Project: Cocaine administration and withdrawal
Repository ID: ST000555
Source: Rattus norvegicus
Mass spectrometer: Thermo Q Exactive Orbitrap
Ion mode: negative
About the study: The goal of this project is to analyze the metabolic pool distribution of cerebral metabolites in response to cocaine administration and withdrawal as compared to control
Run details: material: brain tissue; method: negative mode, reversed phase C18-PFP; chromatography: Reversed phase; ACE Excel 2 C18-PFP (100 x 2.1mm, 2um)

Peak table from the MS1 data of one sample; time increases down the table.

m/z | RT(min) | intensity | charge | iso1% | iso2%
379.2 | 1.39 | 5.7e3 | - | - | -
965.9 | 1.39 | 7.3e3 | - | - | -
921.9 | 1.39 | 5.9e3 | 1 | 91 | -
929.8 | 1.39 | 5.7e3 | - | - | -
401.3 | 1.40 | 2.7e4 | 1 | 35 | 5
556.4 | 1.40 | 2.7e4 | - | - | -
819.9 | 1.40 | 1.7e4 | 1 | 45 | -
116.1 | 1.40 | 1.4e4 | - | - | -
224.2 | 1.40 | 1.0e4 | - | - | -
661.9 | 1.40 | 9.6e3 | 1 | 42 | -
148.1 | 1.40 | 6.5e3 | - | - | -
384.2 | 1.40 | 5.6e3 | - | - | -
274.2 | 1.41 | 2.4e4 | - | - | -
188.1 | 1.41 | 2.2e4 | 1 | 12 | -
358.3 | 1.41 | 1.4e4 | - | - | -
581.3 | 1.41 | 1.2e4 | 1 | 45 | -
858.0 | 1.41 | 5.6e3 | - | - | -
340.1 | 1.42 | 9.9e3 | - | - | -
194.1 | 1.42 | 4.1e4 | 1 | 17 | -
260.2 | 1.42 | 3.9e4 | - | - | -
503.9 | 1.42 | 1.8e4 | - | - | -
440.3 | 1.42 | 9.4e3 | 1 | 34 | -
197.1 | 1.42 | 8.0e3 | - | - | -
225.1 | 1.42 | 7.7e3 | - | - | -
472.2 | 1.42 | 6.7e3 | - | - | -
513.0 | 1.43 | 1.3e4 | 1 | 17 | -
269.1 | 1.43 | 1.2e4 | - | - | -
469.0 | 1.43 | 8.1e3 | - | - | -
283.2 | 1.43 | 7.1e3 | - | - | -
200.2 | 1.43 | 6.9e3 | - | - | -
178.2 | 1.43 | 6.8e3 | - | - | -
520.0 | 1.43 | 6.5e3 | - | - | -
459.0 | 1.43 | 5.9e3 | - | - | -
546.1 | 1.43 | 5.8e3 | - | - | -
289.1 | 1.44 | 2.7e4 | - | - | -
155.0 | 1.44 | 1.7e4 | - | - | -
495.2 | 1.44 | 1.2e4 | - | - | -
306.2 | 1.44 | 8.8e3 | - | - | -
343.3 | 1.44 | 8.6e3 | - | - | -
341.2 | 1.44 | 8.0e3 | - | - | -
370.3 | 1.44 | 7.6e3 | - | - | -
481.4 | 1.44 | 6.6e3 | - | - | -
360.2 | 1.44 | 6.5e3 | - | - | -
525.0 | 1.44 | 6.2e3 | 1 | 42 | 17
423.0 | 1.44 | 4.0e4 | 1 | 43 | 14
482.1 | 1.44 | 1.4e4 | 1 | 41 | -
264.0 | 1.44 | 8.4e3 | - | - | -
313.2 | 1.44 | 6.5e3 | - | - | -
241.2 | 1.44 | 6.0e3 | - | - | -
276.1 | 1.44 | 5.7e3 | - | - | -
179.1 | 1.45 | 4.0e4 | 1 | 13 | -
553.4 | 1.45 | 2.5e4 | - | - | -
381.2 | 1.45 | 2.5e4 | 1 | 31 | -
373.5 | 1.45 | 9.1e3 | - | - | -
238.0 | 1.45 | 8.9e3 | - | - | -
461.3 | 1.45 | 8.7e3 | - | - | -
404.1 | 1.45 | 8.3e3 | - | - | -
261.1 | 1.45 | 6.2e3 | - | - | -
417.2 | 1.45 | 5.6e3 | - | - | -
298.1 | 1.46 | 1.4e4 | 1 | 28 | 12
563.0 | 1.46 | 8.6e3 | 1 | 33 | -
342.0 | 1.46 | 7.7e3 | - | - | -
561.1 | 1.46 | 7.0e3 | 1 | 28 | -
723.0 | 1.46 | 6.0e3 | 1 | 73 | -
528.9 | 1.46 | 3.2e4 | 1 | 44 | -
146.1 | 1.46 | 1.7e4 | - | - | -
281.2 | 1.46 | 1.1e4 | 1 | 19 | -
620.9 | 1.46 | 9.9e3 | - | - | -
88.0 | 1.46 | 8.8e3 | - | - | -
622.1 | 1.46 | 7.4e3 | - | - | -
316.1 | 1.46 | 6.4e3 | - | - | -
302.2 | 1.46 | 5.9e3 | - | - | -
435.2 | 1.46 | 5.6e3 | - | - | -
476.1 | 1.47 | 2.6e4 | 1 | 27 | -
380.2 | 1.47 | 2.0e4 | - | - | -
116.1 | 1.47 | 1.0e4 | - | - | -
346.2 | 1.47 | 9.6e3 | 1 | 35 | -
252.0 | 1.47 | 7.1e3 | - | - | -
459.3 | 1.47 | 6.3e3 | - | - | -
371.2 | 1.47 | 6.2e3 | - | - | -
454.1 | 1.48 | 3.8e4 | 1 | 25 | 8
290.1 | 1.48 | 1.4e4 | 1 | 25 | -
712.1 | 1.48 | 1.2e4 | 1 | 36 | -
422.3 | 1.48 | 9.9e3 | - | - | -
672.9 | 1.48 | 9.5e3 | - | - | -
552.1 | 1.48 | 6.5e3 | - | - | -
160.1 | 1.49 | 2.0e4 | - | - | -
711.7 | 1.49 | 7.1e3 | - | - | -
331.2 | 1.49 | 7.1e3 | - | - | -
453.3 | 1.49 | 1.3e4 | - | - | -
400.1 | 1.49 | 1.2e4 | 1 | 25 | -
355.1 | 1.49 | 1.1e4 | - | - | -
272.2 | 1.49 | 1.0e4 | - | - | -
317.2 | 1.49 | 7.2e3 | - | - | -
201.2 | 1.49 | 5.9e3 | - | - | -
236.1 | 1.50 | 1.6e4 | 1 | 18 | -
224.1 | 1.50 | 1.2e4 | - | - | -
389.2 | 1.50 | 1.2e4 | - | - | -
394.1 | 1.50 | 9.5e3 | - | - | -
484.0 | 1.50 | 7.1e3 | - | - | -
243.2 | 1.51 | 4.2e4 | 1 | 26 | -
440.2 | 1.51 | 1.9e4 | 1 | 18 | -
465.2 | 1.51 | 1.3e4 | 1 | 40 | -
541.0 | 1.51 | 1.3e4 | 1 | 34 | -
687.1 | 1.51 | 9.4e3 | 1 | 71 | -
221.2 | 1.52 | 2.5e4 | - | - | -
324.1 | 1.53 | 3.5e4 | 1 | 17 | -
167.1 | 1.53 | 2.9e4 | 1 | 16 | -
350.1 | 1.53 | 2.0e4 | 1 | 28 | 22
629.0 | 1.53 | 1.5e4 | 1 | 27 | -
289.1 | 1.53 | 1.4e4 | - | - | -
475.2 | 1.53 | 9.9e3 | - | - | -
219.1 | 1.53 | 8.5e3 | - | - | -
531.1 | 1.53 | 8.0e3 | 1 | 45 | 24
301.2 | 1.53 | 6.9e3 | - | - | -
419.3 | 1.53 | 6.4e3 | - | - | -
622.0 | 1.53 | 2.9e4 | 1 | 30 | 12
302.1 | 1.53 | 1.0e4 | - | - | -
700.2 | 1.53 | 7.2e3 | - | - | -
689.3 | 1.53 | 6.8e3 | - | - | -
259.2 | 1.54 | 1.8e4 | 1 | 22 | -
274.2 | 1.54 | 1.6e4 | - | - | -
206.1 | 1.54 | 1.5e4 | 1 | 14 | -
257.1 | 1.55 | 2.9e4 | - | - | -
476.2 | 1.55 | 2.0e4 | - | - | -
165.0 | 1.55 | 1.8e4 | - | - | -
679.9 | 1.55 | 1.6e4 | 1 | 54 | 23
811.2 | 1.55 | 1.1e4 | - | - | -
612.1 | 1.55 | 9.0e3 | - | - | -
228.1 | 1.55 | 8.4e3 | - | - | -
567.2 | 1.56 | 1.8e4 | 1 | 31 | -
503.2 | 1.56 | 1.4e4 | 1 | 23 | -
294.1 | 1.56 | 1.2e4 | 1 | 28 | -
812.1 | 1.56 | 1.1e4 | 1 | 43 | 15
305.2 | 1.56 | 7.6e3 | 1 | 21 | -
620.1 | 1.56 | 7.4e3 | - | - | -
627.1 | 1.56 | 6.8e3 | 1 | 44 | -
451.1 | 1.56 | 6.0e3 | - | - | -
973.1 | 1.56 | 5.8e3 | 1 | 26 | -
835.1 | 1.56 | 1.3e4 | 1 | 51 | -
444.1 | 1.56 | 1.3e4 | - | - | -
712.1 | 1.56 | 1.0e4 | - | - | -
736.0 | 1.56 | 8.1e3 | - | - | -
719.3 | 1.56 | 7.4e3 | 1 | 49 | -
557.2 | 1.56 | 6.8e3 | - | - | -
330.2 | 1.57 | 2.7e4 | - | - | -
135.0 | 1.57 | 1.9e4 | - | - | -
866.0 | 1.57 | 7.6e3 | 1 | 59 | -
256.2 | 1.57 | 7.5e3 | - | - | -
744.0 | 1.57 | 7.2e3 | - | - | -
208.1 | 1.58 | 2.6e4 | - | - | -
542.8 | 1.58 | 1.9e4 | - | - | -
597.8 | 1.58 | 1.2e4 | 1 | 49 | -
825.0 | 1.58 | 8.1e3 | - | - | -
632.9 | 1.58 | 8.0e3 | 1 | 54 | 28
687.9 | 1.58 | 7.6e3 | 1 | 60 | -
420.2 | 1.59 | 2.6e4 | 1 | 21 | 8
987.0 | 1.59 | 8.5e3 | - | - | -
264.2 | 1.59 | 7.9e3 | - | - | -
551.0 | 1.59 | 7.9e3 | 1 | 47 | -
964.8 | 1.59 | 5.9e3 | - | - | -
567.1 | 1.59 | 2.0e4 | - | - | -
591.3 | 1.59 | 1.4e4 | 1 | 62 | -
859.0 | 1.59 | 1.4e4 | 1 | 35 | -
393.1 | 1.59 | 1.4e4 | - | - | -
229.1 | 1.59 | 1.3e4 | 1 | 22 | 18
713.0 | 1.59 | 1.1e4 | 1 | 32 | -
372.2 | 1.60 | 2.4e4 | 1 | 26 | -
369.1 | 1.60 | 2.1e4 | 1 | 31 | -
761.1 | 1.60 | 2.0e4 | 1 | 52 | -
664.0 | 1.60 | 1.6e4 | 1 | 38 | -
753.0 | 1.60 | 8.5e3 | 1 | 65 | -
478.1 | 1.60 | 5.7e3 | 1 | 43 | -
435.1 | 1.61 | 1.9e4 | - | - | -
946.0 | 1.61 | 1.4e4 | 1 | 63 | 12
934.9 | 1.61 | 7.0e3 | - | - | -
287.1 | 1.61 | 6.3e3 | - | - | -
977.7 | 1.62 | 3.0e4 | 1 | 45 | 17
694.9 | 1.62 | 2.9e4 | 1 | 35 | -
663.1 | 1.62 | 8.5e3 | - | - | -
327.9 | 1.62 | 8.1e3 | - | - | -
126.0 | 1.62 | 7.4e3 | - | - | -
243.2 | 1.62 | 6.8e3 | - | - | -
288.2 | 1.62 | 6.8e3 | 1 | 28 | -
259.2 | 1.62 | 3.4e4 | 1 | 11 | 8
316.1 | 1.62 | 2.5e4 | - | - | -
768.8 | 1.62 | 2.2e4 | 1 | 35 | 16
825.1 | 1.62 | 1.3e4 | - | - | -
896.2 | 1.62 | 1.2e4 | 1 | 57 | 25
882.1 | 1.62 | 1.2e4 | 1 | 55 | -
587.2 | 1.62 | 6.8e3 | - | - | -
599.0 | 1.62 | 6.1e3 | - | - | -
330.1 | 1.63 | 1.9e4 | 1 | 29 | 12
666.0 | 1.63 | 7.2e3 | - | - | -
383.1 | 1.64 | 1.9e4 | 1 | 25 | -
452.2 | 1.64 | 1.0e4 | - | - | -
434.2 | 1.64 | 1.0e4 | - | - | -
447.2 | 1.64 | 8.2e3 | - | - | -
341.1 | 1.64 | 8.1e3 | 1 | 34 | -
134.0 | 1.64 | 7.5e3 | - | - | -
